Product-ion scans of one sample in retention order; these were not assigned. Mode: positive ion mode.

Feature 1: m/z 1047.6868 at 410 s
mz_array = [104.103, 184.065, 506.337, 507.339, 524.347, 525.351, 526.354, 1047.684]
intensity_array = [148, 299, 65, 20, 1000, 331, 57, 138]

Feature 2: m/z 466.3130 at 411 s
mz_array = [294.306, 295.308, 312.315, 313.317, 378.182, 392.276, 448.302, 463.285, 464.290, 466.311]
intensity_array = [1000, 226, 235, 63, 22, 45, 45, 172, 150, 110]

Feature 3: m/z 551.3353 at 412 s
mz_array = [98.982, 155.004, 184.067, 187.089, 275.267, 293.271, 367.308, 368.311, 380.311, 551.336]
intensity_array = [35, 67, 305, 68, 29, 37, 213, 86, 41, 1000]

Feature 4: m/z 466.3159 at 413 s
mz_array = [155.004, 294.307, 295.311, 312.316, 313.320, 392.277, 448.307, 463.289, 464.293, 466.312]
intensity_array = [84, 1000, 219, 331, 53, 74, 55, 622, 693, 82]

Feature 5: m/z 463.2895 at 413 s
mz_array = [156.070, 184.070, 186.080, 294.307, 295.309, 312.317, 337.153, 377.184, 392.274, 463.290]
intensity_array = [18, 21, 28, 211, 27, 58, 19, 29, 20, 1000]

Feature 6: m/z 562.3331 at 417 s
mz_array = [99.042, 129.052, 155.005, 173.076, 174.080, 292.294, 339.284, 390.267, 391.265, 418.328]
intensity_array = [141, 131, 503, 1000, 209, 247, 123, 404, 166, 164]

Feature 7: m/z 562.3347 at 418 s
mz_array = [99.040, 129.052, 155.005, 173.077, 174.078, 184.068, 287.266, 292.294, 390.267, 423.298]
intensity_array = [161, 187, 344, 1000, 277, 197, 141, 185, 137, 138]

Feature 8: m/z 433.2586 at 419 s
mz_array = [58.084, 95.082, 109.098, 112.996, 169.021, 170.029, 233.039, 233.149, 263.902, 272.995]
intensity_array = [141, 138, 146, 552, 1000, 146, 128, 118, 116, 114]

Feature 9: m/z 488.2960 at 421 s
mz_array = [120.963, 176.987, 177.991, 179.972, 194.997, 294.310, 427.244, 445.254, 446.257, 488.297]
intensity_array = [89, 405, 100, 87, 144, 104, 145, 1000, 256, 93]

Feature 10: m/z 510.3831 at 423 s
mz_array = [104.105, 124.998, 166.059, 167.974, 184.070, 185.071, 367.314, 507.320, 508.325, 510.382]
intensity_array = [512, 177, 87, 88, 1000, 130, 78, 153, 78, 688]

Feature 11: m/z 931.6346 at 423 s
mz_array = [155.008, 294.311, 295.315, 312.321, 313.325, 392.282, 448.311, 466.322, 467.325, 468.328]
intensity_array = [41, 259, 70, 145, 40, 42, 114, 1000, 222, 41]

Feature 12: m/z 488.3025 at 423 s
mz_array = [120.962, 145.998, 176.990, 195.000, 294.314, 445.261, 446.265, 447.267, 461.228, 488.298]
intensity_array = [61, 59, 271, 99, 62, 1000, 202, 62, 60, 208]

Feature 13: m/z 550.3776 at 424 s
mz_array = [104.105, 124.997, 166.061, 184.071, 185.073, 258.105, 367.314, 532.364, 533.366, 550.376]
intensity_array = [188, 54, 26, 1000, 93, 68, 26, 43, 20, 185]

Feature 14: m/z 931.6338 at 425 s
mz_array = [155.005, 184.070, 184.095, 294.314, 312.322, 403.864, 448.311, 466.319, 467.322, 467.383]
intensity_array = [52, 192, 54, 95, 151, 49, 95, 1000, 219, 57]

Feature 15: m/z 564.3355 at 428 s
mz_array = [127.070, 155.004, 170.108, 173.073, 201.102, 202.107, 266.269, 279.253, 364.243, 425.310]
intensity_array = [183, 215, 178, 126, 1000, 159, 189, 121, 316, 145]

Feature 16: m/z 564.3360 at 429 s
mz_array = [107.081, 127.069, 155.003, 173.071, 201.102, 202.107, 266.272, 279.253, 364.244, 425.304]
intensity_array = [166, 205, 171, 162, 1000, 179, 422, 199, 226, 340]

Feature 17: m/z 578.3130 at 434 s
mz_array = [113.053, 141.046, 189.063, 215.079, 279.252, 364.242, 392.268, 437.305, 439.318, 478.301]
intensity_array = [201, 264, 205, 1000, 245, 323, 200, 194, 567, 286]

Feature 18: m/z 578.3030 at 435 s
mz_array = [113.052, 141.043, 155.002, 189.063, 215.075, 266.263, 294.294, 392.265, 439.309, 440.315]
intensity_array = [300, 391, 240, 708, 1000, 384, 575, 589, 807, 289]

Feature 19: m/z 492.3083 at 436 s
mz_array = [184.057, 320.309, 321.311, 338.313, 339.333, 356.192, 418.275, 475.308, 478.288, 492.308]
intensity_array = [452, 1000, 433, 567, 134, 158, 161, 167, 134, 200]

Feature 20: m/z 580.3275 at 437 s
mz_array = [109.095, 115.031, 171.057, 189.065, 251.020, 269.027, 294.298, 392.270, 393.272, 439.315]
intensity_array = [177, 220, 208, 1000, 283, 171, 567, 954, 241, 713]

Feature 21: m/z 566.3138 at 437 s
mz_array = [98.979, 110.096, 155.001, 175.052, 184.062, 294.298, 295.303, 392.266, 425.303, 426.307]
intensity_array = [366, 215, 265, 219, 372, 910, 361, 1000, 727, 249]

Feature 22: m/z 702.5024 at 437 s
mz_array = [177.081, 184.063, 185.066, 279.251, 311.130, 313.258, 339.271, 340.271, 364.238, 440.318]
intensity_array = [137, 1000, 149, 194, 157, 131, 733, 238, 133, 126]

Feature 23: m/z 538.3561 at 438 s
mz_array = [104.100, 107.045, 109.095, 163.006, 181.016, 184.063, 298.992, 478.292, 520.349, 538.361]
intensity_array = [620, 142, 172, 122, 131, 1000, 153, 288, 124, 319]

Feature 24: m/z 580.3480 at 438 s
mz_array = [109.100, 115.037, 189.071, 209.018, 294.310, 295.313, 392.284, 393.285, 439.332, 440.336]
intensity_array = [149, 215, 1000, 265, 641, 138, 520, 243, 996, 261]

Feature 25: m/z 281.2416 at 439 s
mz_array = [149.019, 149.135, 150.025, 161.071, 167.144, 195.169, 199.140, 218.862, 239.162, 243.228]
intensity_array = [1000, 117, 316, 116, 127, 153, 109, 106, 114, 121]

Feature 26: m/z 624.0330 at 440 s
mz_array = [184.073, 393.970, 413.977, 455.986, 475.992, 477.989, 540.005, 558.014, 622.029, 624.032]
intensity_array = [79, 37, 21, 34, 34, 66, 118, 46, 1000, 24]

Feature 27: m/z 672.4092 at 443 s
mz_array = [124.994, 146.977, 183.980, 184.070, 185.075, 324.126, 461.276, 489.346, 613.333, 672.409]
intensity_array = [35, 35, 35, 1000, 105, 30, 45, 79, 34, 101]

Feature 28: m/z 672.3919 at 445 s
mz_array = [124.993, 146.974, 184.065, 279.251, 484.382, 489.333, 489.382, 490.333, 613.317, 672.393]
intensity_array = [98, 170, 1000, 76, 96, 275, 78, 102, 194, 170]

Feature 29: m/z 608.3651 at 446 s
mz_array = [109.096, 125.056, 143.064, 155.000, 184.065, 278.103, 313.267, 449.338, 467.353, 468.358]
intensity_array = [233, 201, 206, 185, 569, 183, 211, 200, 1000, 371]

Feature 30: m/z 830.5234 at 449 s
mz_array = [184.067, 185.074, 478.312, 647.465, 648.465, 689.476, 771.454, 772.451, 773.461, 830.525]
intensity_array = [1000, 116, 104, 912, 329, 81, 626, 287, 91, 627]

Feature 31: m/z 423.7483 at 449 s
mz_array = [163.008, 184.066, 269.096, 287.106, 333.163, 334.166, 351.175, 369.182, 387.196, 419.243]
intensity_array = [499, 507, 701, 604, 501, 390, 739, 1000, 648, 361]

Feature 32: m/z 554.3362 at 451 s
mz_array = [98.982, 106.048, 155.008, 173.019, 295.299, 369.331, 370.334, 382.328, 383.330, 449.297]
intensity_array = [92, 45, 234, 140, 48, 1000, 222, 128, 31, 55]

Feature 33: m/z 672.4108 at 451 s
mz_array = [146.979, 184.071, 185.074, 467.365, 489.346, 490.351, 491.359, 613.339, 614.340, 672.409]
intensity_array = [226, 1000, 64, 71, 642, 202, 61, 404, 140, 298]

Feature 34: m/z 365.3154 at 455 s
mz_array = [135.104, 142.075, 144.093, 157.099, 159.117, 184.067, 207.211, 211.060, 211.142, 365.319]
intensity_array = [136, 127, 170, 1000, 505, 155, 223, 189, 200, 462]

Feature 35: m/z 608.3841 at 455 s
mz_array = [125.058, 143.068, 184.070, 217.103, 243.119, 307.293, 341.304, 392.288, 467.366, 469.384]
intensity_array = [236, 335, 427, 1000, 281, 149, 165, 255, 127, 155]

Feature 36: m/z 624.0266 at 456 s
mz_array = [331.952, 393.966, 413.974, 455.982, 475.988, 477.983, 540.000, 558.009, 622.023, 624.026]
intensity_array = [24, 46, 22, 28, 32, 55, 144, 40, 1000, 27]

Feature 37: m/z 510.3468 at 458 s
mz_array = [173.022, 216.056, 277.284, 295.296, 319.176, 337.200, 338.337, 339.337, 369.330, 370.334]
intensity_array = [36, 41, 36, 44, 57, 50, 260, 65, 1000, 283]

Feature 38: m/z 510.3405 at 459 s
mz_array = [155.005, 216.055, 275.266, 319.187, 324.992, 338.332, 339.334, 369.326, 369.980, 370.328]
intensity_array = [46, 56, 27, 42, 25, 208, 39, 1000, 28, 306]

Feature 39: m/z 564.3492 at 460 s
mz_array = [99.040, 129.051, 155.005, 173.076, 174.080, 294.308, 307.293, 392.281, 393.285, 423.332]
intensity_array = [120, 106, 221, 1000, 85, 196, 130, 277, 98, 94]

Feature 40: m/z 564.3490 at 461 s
mz_array = [99.041, 121.097, 155.008, 173.075, 174.076, 253.038, 294.308, 295.310, 392.280, 423.336]
intensity_array = [272, 142, 136, 1000, 233, 224, 401, 170, 445, 126]

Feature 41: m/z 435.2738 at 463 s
mz_array = [112.995, 124.995, 163.008, 169.021, 170.024, 181.016, 184.065, 251.089, 269.093, 398.301]
intensity_array = [759, 184, 146, 1000, 212, 110, 254, 117, 100, 112]

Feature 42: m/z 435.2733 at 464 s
mz_array = [112.996, 163.009, 166.057, 169.020, 184.068, 227.048, 266.269, 333.167, 369.181, 387.190]
intensity_array = [578, 111, 69, 1000, 88, 59, 54, 79, 67, 102]

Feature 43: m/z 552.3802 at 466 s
mz_array = [104.103, 124.994, 155.004, 184.066, 185.068, 258.101, 295.176, 369.320, 534.374, 552.381]
intensity_array = [295, 127, 46, 1000, 102, 82, 46, 50, 57, 206]

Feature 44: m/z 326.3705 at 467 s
mz_array = [115.957, 135.082, 136.075, 151.072, 184.202, 186.218, 187.219, 203.140, 307.230, 326.371]
intensity_array = [29, 23, 23, 23, 80, 244, 30, 26, 23, 1000]

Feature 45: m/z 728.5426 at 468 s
mz_array = [184.069, 185.071, 307.297, 337.267, 338.266, 339.139, 339.281, 340.290, 366.301, 392.281]
intensity_array = [1000, 71, 84, 680, 81, 104, 305, 92, 76, 76]

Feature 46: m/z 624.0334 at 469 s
mz_array = [393.969, 413.976, 415.970, 455.987, 475.993, 477.988, 540.006, 558.016, 622.029, 624.032]
intensity_array = [38, 23, 28, 34, 28, 59, 125, 43, 1000, 28]

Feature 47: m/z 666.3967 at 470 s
mz_array = [184.073, 185.078, 215.125, 339.293, 341.305, 481.389, 482.390, 483.393, 523.423, 622.025]
intensity_array = [1000, 95, 202, 90, 92, 663, 267, 100, 110, 405]

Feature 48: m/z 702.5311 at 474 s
mz_array = [184.070, 185.073, 279.262, 311.250, 339.284, 340.289, 364.254, 516.355, 519.357, 643.346]
intensity_array = [1000, 95, 95, 92, 419, 193, 145, 91, 354, 198]

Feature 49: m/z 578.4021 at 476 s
mz_array = [95.080, 104.105, 124.995, 155.009, 184.068, 185.073, 258.108, 303.181, 395.343, 578.402]
intensity_array = [72, 169, 102, 100, 1000, 145, 122, 135, 99, 204]

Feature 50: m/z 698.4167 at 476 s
mz_array = [109.098, 124.996, 184.069, 185.070, 266.273, 311.255, 339.280, 364.248, 611.221, 692.751]
intensity_array = [38, 40, 1000, 54, 43, 39, 112, 56, 35, 35]

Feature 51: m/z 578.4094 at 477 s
mz_array = [97.102, 104.104, 184.072, 185.076, 212.099, 247.020, 301.141, 396.345, 560.390, 578.411]
intensity_array = [97, 127, 1000, 90, 86, 88, 101, 89, 91, 251]

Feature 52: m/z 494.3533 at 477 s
mz_array = [155.008, 184.072, 322.343, 323.346, 324.349, 340.351, 341.355, 476.346, 477.343, 491.282]
intensity_array = [84, 114, 1000, 189, 84, 402, 113, 139, 87, 87]

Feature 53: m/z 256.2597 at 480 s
mz_array = [102.089, 115.963, 117.960, 148.965, 157.973, 158.152, 166.978, 172.166, 217.877, 256.260]
intensity_array = [224, 75, 52, 51, 69, 54, 78, 55, 68, 1000]

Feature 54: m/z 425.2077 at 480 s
mz_array = [163.010, 163.146, 184.070, 185.128, 186.008, 207.061, 281.130, 282.132, 365.190, 425.208]
intensity_array = [170, 128, 269, 134, 168, 142, 259, 131, 468, 1000]

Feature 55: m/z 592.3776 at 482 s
mz_array = [129.053, 155.006, 184.068, 201.070, 201.106, 294.306, 307.291, 392.281, 589.410, 590.417]
intensity_array = [214, 365, 349, 240, 1000, 349, 294, 352, 294, 230]

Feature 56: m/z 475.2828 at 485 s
mz_array = [163.009, 201.049, 251.040, 252.043, 307.102, 308.104, 337.267, 363.162, 364.168, 419.218]
intensity_array = [111, 79, 970, 176, 934, 259, 155, 1000, 92, 108]

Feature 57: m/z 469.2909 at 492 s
mz_array = [181.025, 184.074, 211.932, 233.006, 306.213, 343.224, 344.226, 387.208, 431.903, 469.290]
intensity_array = [30, 54, 25, 26, 26, 480, 114, 26, 28, 1000]

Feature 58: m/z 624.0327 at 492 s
mz_array = [393.970, 413.976, 415.972, 455.984, 475.992, 477.988, 540.005, 558.014, 622.029, 624.034]
intensity_array = [26, 25, 24, 31, 35, 63, 123, 45, 1000, 23]

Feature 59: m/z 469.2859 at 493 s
mz_array = [109.098, 184.070, 237.017, 275.827, 343.221, 343.306, 344.223, 345.232, 361.232, 469.286]
intensity_array = [11, 19, 12, 13, 496, 15, 109, 15, 13, 1000]

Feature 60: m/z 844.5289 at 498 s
mz_array = [95.080, 184.065, 307.287, 438.206, 661.471, 661.582, 662.587, 785.459, 786.462, 844.520]
intensity_array = [71, 1000, 66, 73, 292, 269, 120, 126, 81, 100]

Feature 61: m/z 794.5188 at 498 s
mz_array = [184.066, 185.066, 277.207, 341.295, 535.412, 536.414, 617.489, 618.490, 635.496, 658.413]
intensity_array = [1000, 202, 167, 176, 812, 262, 394, 223, 263, 171]

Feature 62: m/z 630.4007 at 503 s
mz_array = [123.080, 129.054, 147.077, 165.088, 184.068, 239.123, 294.314, 301.140, 351.244, 392.284]
intensity_array = [281, 655, 495, 1000, 285, 860, 291, 268, 399, 473]

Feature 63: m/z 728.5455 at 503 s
mz_array = [184.071, 294.309, 307.290, 337.267, 338.274, 339.284, 340.285, 365.297, 392.287, 587.530]
intensity_array = [565, 208, 157, 1000, 182, 514, 221, 163, 174, 124]

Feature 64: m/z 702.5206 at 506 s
mz_array = [149.128, 184.067, 279.259, 313.263, 339.278, 340.282, 364.251, 517.369, 561.503, 641.362]
intensity_array = [80, 1000, 86, 134, 458, 165, 121, 132, 75, 132]

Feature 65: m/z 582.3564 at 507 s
mz_array = [98.980, 155.007, 173.016, 364.348, 397.356, 398.358, 399.357, 410.349, 411.346, 477.317]
intensity_array = [131, 182, 139, 66, 1000, 290, 82, 240, 66, 81]

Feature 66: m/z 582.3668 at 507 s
mz_array = [98.983, 106.048, 155.008, 173.018, 184.075, 397.361, 398.365, 399.367, 410.355, 477.332]
intensity_array = [62, 47, 188, 107, 49, 1000, 283, 100, 136, 42]

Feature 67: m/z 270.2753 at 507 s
mz_array = [102.090, 109.093, 111.077, 139.006, 159.124, 166.980, 169.096, 246.919, 254.145, 270.275]
intensity_array = [160, 71, 78, 70, 81, 74, 85, 75, 80, 1000]

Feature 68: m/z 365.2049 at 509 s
mz_array = [116.986, 147.116, 165.166, 172.077, 184.073, 228.114, 299.187, 318.196, 327.222, 365.206]
intensity_array = [132, 125, 125, 138, 136, 129, 167, 134, 151, 1000]

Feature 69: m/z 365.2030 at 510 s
mz_array = [124.942, 131.082, 149.099, 157.098, 184.076, 250.112, 259.239, 317.192, 327.224, 365.204]
intensity_array = [110, 90, 94, 120, 128, 113, 151, 161, 204, 1000]

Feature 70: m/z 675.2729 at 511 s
mz_array = [125.001, 151.144, 184.070, 184.109, 185.098, 264.265, 313.267, 409.169, 472.131, 675.270]
intensity_array = [81, 76, 1000, 107, 49, 56, 71, 105, 56, 825]

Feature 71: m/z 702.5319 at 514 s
mz_array = [95.086, 135.118, 184.071, 185.074, 266.281, 279.265, 280.265, 339.285, 340.287, 364.255]
intensity_array = [70, 69, 1000, 71, 82, 126, 82, 801, 249, 78]

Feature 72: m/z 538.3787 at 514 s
mz_array = [140.068, 155.008, 199.055, 321.206, 339.210, 366.368, 367.369, 397.362, 398.367, 399.366]
intensity_array = [50, 88, 57, 64, 56, 244, 86, 1000, 277, 75]

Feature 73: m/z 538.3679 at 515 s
mz_array = [98.981, 173.015, 184.061, 198.047, 216.054, 366.360, 367.366, 397.353, 398.357, 399.357]
intensity_array = [39, 63, 40, 48, 49, 208, 56, 1000, 179, 70]

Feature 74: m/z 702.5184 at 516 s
mz_array = [109.098, 135.112, 184.067, 185.069, 279.259, 313.264, 339.278, 340.281, 364.251, 478.309]
intensity_array = [105, 116, 872, 106, 126, 107, 1000, 309, 365, 118]

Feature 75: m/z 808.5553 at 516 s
mz_array = [124.994, 146.976, 184.068, 185.072, 604.516, 625.494, 749.480, 750.482, 806.523, 808.554]
intensity_array = [45, 122, 1000, 52, 32, 103, 79, 50, 42, 98]

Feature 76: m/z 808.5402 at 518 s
mz_array = [146.974, 184.064, 185.067, 603.497, 625.481, 626.488, 749.470, 750.477, 806.503, 808.536]
intensity_array = [304, 1000, 45, 100, 236, 105, 171, 48, 61, 215]

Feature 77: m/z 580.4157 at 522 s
mz_array = [104.104, 124.997, 173.014, 184.067, 185.074, 186.072, 397.351, 398.355, 563.404, 580.417]
intensity_array = [179, 125, 116, 1000, 219, 105, 268, 95, 102, 401]

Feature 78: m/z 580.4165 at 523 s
mz_array = [104.104, 166.056, 184.068, 185.072, 210.924, 283.258, 301.125, 342.271, 397.356, 580.418]
intensity_array = [227, 66, 1000, 58, 52, 213, 66, 56, 86, 288]

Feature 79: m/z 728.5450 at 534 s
mz_array = [135.115, 184.070, 307.294, 337.267, 338.269, 339.282, 340.287, 390.267, 392.287, 587.533]
intensity_array = [84, 833, 82, 1000, 230, 617, 134, 95, 209, 75]

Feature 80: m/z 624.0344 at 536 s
mz_array = [393.969, 413.976, 415.974, 455.986, 475.992, 477.987, 540.005, 558.017, 622.029, 624.031]
intensity_array = [32, 26, 25, 29, 38, 49, 149, 50, 1000, 30]

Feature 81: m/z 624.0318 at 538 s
mz_array = [393.969, 413.977, 415.971, 455.985, 475.990, 477.987, 540.005, 558.015, 622.028, 624.031]
intensity_array = [39, 24, 22, 32, 32, 60, 141, 38, 1000, 22]

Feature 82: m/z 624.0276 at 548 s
mz_array = [393.966, 455.983, 475.989, 477.984, 540.001, 558.010, 622.024, 624.027]
intensity_array = [33, 23, 30, 46, 117, 38, 1000, 30]

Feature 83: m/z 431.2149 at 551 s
mz_array = [105.069, 108.961, 124.999, 187.149, 189.091, 215.108, 225.140, 321.203, 419.243, 431.216]
intensity_array = [94, 89, 279, 89, 99, 89, 85, 106, 173, 1000]

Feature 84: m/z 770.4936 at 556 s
mz_array = [126.055, 138.054, 168.065, 184.073, 186.075, 204.086, 264.268, 366.141, 518.491, 536.501]
intensity_array = [170, 401, 330, 1000, 273, 589, 479, 163, 164, 223]

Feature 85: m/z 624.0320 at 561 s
mz_array = [393.969, 413.976, 415.971, 455.986, 475.993, 477.988, 540.005, 558.016, 622.029, 624.031]
intensity_array = [33, 26, 27, 29, 41, 55, 151, 49, 1000, 25]

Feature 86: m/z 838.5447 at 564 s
mz_array = [184.071, 185.075, 577.510, 580.531, 655.482, 656.483, 657.486, 779.471, 780.474, 838.545]
intensity_array = [1000, 163, 88, 93, 677, 228, 91, 508, 227, 429]

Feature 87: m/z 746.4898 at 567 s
mz_array = [184.072, 185.074, 265.251, 293.209, 313.268, 339.286, 603.528, 604.526, 605.470, 606.476]
intensity_array = [1000, 114, 34, 66, 35, 46, 126, 60, 143, 61]

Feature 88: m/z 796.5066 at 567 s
mz_array = [146.981, 184.071, 185.073, 199.109, 229.144, 389.230, 391.271, 407.239, 613.465, 655.492]
intensity_array = [65, 1000, 104, 59, 54, 62, 59, 138, 60, 56]

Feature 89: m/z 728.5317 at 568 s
mz_array = [184.066, 294.304, 307.288, 337.261, 338.266, 339.278, 340.278, 365.291, 392.278, 587.515]
intensity_array = [367, 92, 83, 1000, 278, 505, 123, 153, 171, 111]

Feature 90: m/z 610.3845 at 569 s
mz_array = [98.977, 155.003, 173.012, 301.131, 332.280, 425.383, 426.386, 427.386, 438.378, 505.346]
intensity_array = [96, 254, 147, 99, 76, 1000, 227, 94, 169, 81]

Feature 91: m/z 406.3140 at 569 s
mz_array = [124.991, 163.012, 184.066, 185.068, 188.997, 199.057, 264.259, 360.311, 368.373, 406.309]
intensity_array = [144, 132, 1000, 109, 105, 138, 592, 210, 109, 131]

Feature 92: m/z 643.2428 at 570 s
mz_array = [126.055, 184.061, 186.065, 276.157, 332.267, 332.977, 353.146, 621.266, 623.269, 643.245]
intensity_array = [47, 76, 55, 42, 78, 40, 41, 40, 74, 1000]

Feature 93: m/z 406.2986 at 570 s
mz_array = [124.990, 152.988, 174.975, 181.017, 184.060, 184.955, 264.249, 265.252, 327.160, 360.298]
intensity_array = [130, 109, 142, 105, 1000, 111, 484, 118, 111, 479]

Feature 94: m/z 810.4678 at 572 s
mz_array = [146.972, 184.061, 625.472, 627.415, 628.417, 749.457, 751.398, 752.399, 808.523, 810.469]
intensity_array = [299, 1000, 147, 552, 209, 109, 247, 134, 146, 273]

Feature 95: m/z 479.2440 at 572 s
mz_array = [132.984, 198.005, 218.113, 236.114, 259.110, 260.116, 283.112, 284.117, 337.253, 339.265]
intensity_array = [116, 129, 1000, 244, 190, 149, 679, 571, 192, 326]

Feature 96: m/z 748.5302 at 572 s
mz_array = [124.992, 184.060, 185.064, 293.192, 313.252, 605.432, 605.505, 606.438, 607.438, 748.539]
intensity_array = [33, 1000, 60, 100, 34, 182, 35, 102, 35, 49]

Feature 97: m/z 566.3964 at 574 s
mz_array = [170.990, 173.014, 216.054, 320.231, 376.760, 394.395, 395.396, 425.384, 426.386, 506.344]
intensity_array = [63, 73, 73, 66, 64, 116, 127, 1000, 395, 84]

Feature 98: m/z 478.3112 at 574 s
mz_array = [137.089, 177.119, 185.004, 231.125, 259.120, 263.148, 284.124, 337.264, 339.277, 413.288]
intensity_array = [314, 212, 203, 181, 1000, 250, 178, 175, 440, 226]

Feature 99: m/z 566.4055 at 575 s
mz_array = [98.981, 155.007, 184.070, 237.967, 394.400, 395.394, 425.389, 426.393, 427.392, 479.335]
intensity_array = [68, 88, 58, 58, 103, 136, 1000, 302, 70, 61]

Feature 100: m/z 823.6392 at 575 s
mz_array = [184.069, 185.073, 401.328, 423.315, 424.317, 425.320, 441.325, 442.328, 443.337, 504.332]
intensity_array = [282, 26, 28, 1000, 408, 23, 114, 67, 22, 23]

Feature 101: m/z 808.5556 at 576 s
mz_array = [146.977, 184.067, 603.513, 625.498, 626.500, 627.439, 628.441, 749.485, 751.426, 808.555]
intensity_array = [432, 1000, 134, 329, 154, 354, 151, 243, 337, 375]

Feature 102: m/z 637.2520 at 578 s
mz_array = [147.104, 336.997, 393.054, 394.056, 525.136, 526.143, 581.194, 582.199, 583.202, 637.252]
intensity_array = [97, 336, 424, 115, 437, 116, 1000, 246, 81, 463]

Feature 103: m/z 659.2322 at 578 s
mz_array = [184.058, 207.045, 332.232, 391.131, 392.139, 476.794, 583.199, 584.211, 639.254, 659.233]
intensity_array = [23, 23, 20, 35, 21, 20, 74, 24, 33, 1000]

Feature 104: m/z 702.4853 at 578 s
mz_array = [184.059, 279.243, 313.247, 339.262, 340.267, 364.229, 563.493, 659.232, 660.234, 661.236]
intensity_array = [369, 44, 61, 236, 45, 89, 50, 1000, 460, 116]

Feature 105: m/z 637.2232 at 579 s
mz_array = [147.098, 336.981, 393.035, 394.039, 469.057, 525.112, 526.114, 581.167, 582.170, 637.223]
intensity_array = [79, 383, 391, 68, 88, 388, 100, 1000, 326, 312]

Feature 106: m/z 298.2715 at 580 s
mz_array = [102.078, 103.067, 113.095, 116.090, 117.056, 130.106, 201.152, 228.201, 280.267, 298.271]
intensity_array = [128, 34, 39, 54, 32, 52, 39, 34, 53, 1000]

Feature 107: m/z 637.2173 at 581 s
mz_array = [147.096, 336.977, 393.031, 394.033, 469.051, 525.106, 526.108, 581.161, 582.163, 637.214]
intensity_array = [110, 473, 440, 68, 82, 419, 92, 1000, 276, 252]

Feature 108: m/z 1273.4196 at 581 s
mz_array = [525.104, 581.159, 582.162, 583.162, 637.214, 638.217, 639.220, 640.218]
intensity_array = [35, 403, 106, 27, 1000, 313, 83, 21]

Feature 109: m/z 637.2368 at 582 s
mz_array = [147.100, 336.987, 393.043, 394.046, 469.065, 525.122, 526.124, 581.179, 582.181, 637.235]
intensity_array = [86, 457, 434, 76, 89, 408, 115, 1000, 293, 248]

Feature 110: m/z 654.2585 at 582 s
mz_array = [147.100, 336.986, 393.043, 469.065, 525.121, 526.124, 581.177, 582.180, 637.234, 638.239]
intensity_array = [63, 162, 278, 64, 278, 87, 1000, 375, 664, 253]

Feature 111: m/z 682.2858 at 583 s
mz_array = [184.053, 393.043, 394.046, 525.125, 581.177, 582.180, 583.183, 637.234, 638.235, 639.237]
intensity_array = [274, 235, 498, 347, 556, 1000, 351, 302, 756, 430]

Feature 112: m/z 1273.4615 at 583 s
mz_array = [184.058, 522.198, 525.120, 581.179, 582.175, 637.234, 637.393, 638.238, 639.241, 1056.979]
intensity_array = [210, 149, 213, 421, 298, 1000, 135, 517, 219, 133]

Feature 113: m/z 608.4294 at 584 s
mz_array = [104.101, 124.991, 155.001, 184.063, 185.068, 258.094, 425.373, 426.382, 590.414, 608.430]
intensity_array = [204, 64, 36, 1000, 54, 98, 69, 60, 69, 319]

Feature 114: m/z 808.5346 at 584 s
mz_array = [146.973, 184.063, 603.500, 604.503, 625.480, 626.481, 627.424, 749.465, 751.407, 808.535]
intensity_array = [544, 1000, 224, 101, 252, 153, 215, 271, 161, 375]

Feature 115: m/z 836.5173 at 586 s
mz_array = [146.977, 184.068, 341.301, 653.456, 654.460, 655.464, 777.444, 778.447, 779.460, 836.515]
intensity_array = [123, 1000, 72, 944, 440, 99, 559, 252, 98, 437]

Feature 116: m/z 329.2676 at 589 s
mz_array = [119.081, 124.998, 184.072, 186.076, 236.234, 237.240, 237.275, 264.267, 265.267, 327.224]
intensity_array = [53, 258, 1000, 69, 298, 144, 68, 145, 121, 125]

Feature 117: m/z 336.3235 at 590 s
mz_array = [98.984, 109.098, 124.998, 166.061, 184.072, 185.075, 236.235, 237.237, 264.266, 265.267]
intensity_array = [54, 36, 220, 35, 1000, 64, 395, 69, 220, 38]

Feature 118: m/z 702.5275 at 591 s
mz_array = [135.112, 184.070, 185.073, 279.266, 311.249, 339.282, 340.284, 364.254, 561.517, 563.529]
intensity_array = [75, 1000, 100, 68, 71, 480, 163, 76, 72, 92]

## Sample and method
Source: Homo sapiens
Acquired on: maXis
Study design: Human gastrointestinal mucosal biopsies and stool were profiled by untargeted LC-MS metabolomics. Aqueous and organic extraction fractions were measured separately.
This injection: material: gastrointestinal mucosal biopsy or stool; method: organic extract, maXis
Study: Human dataset
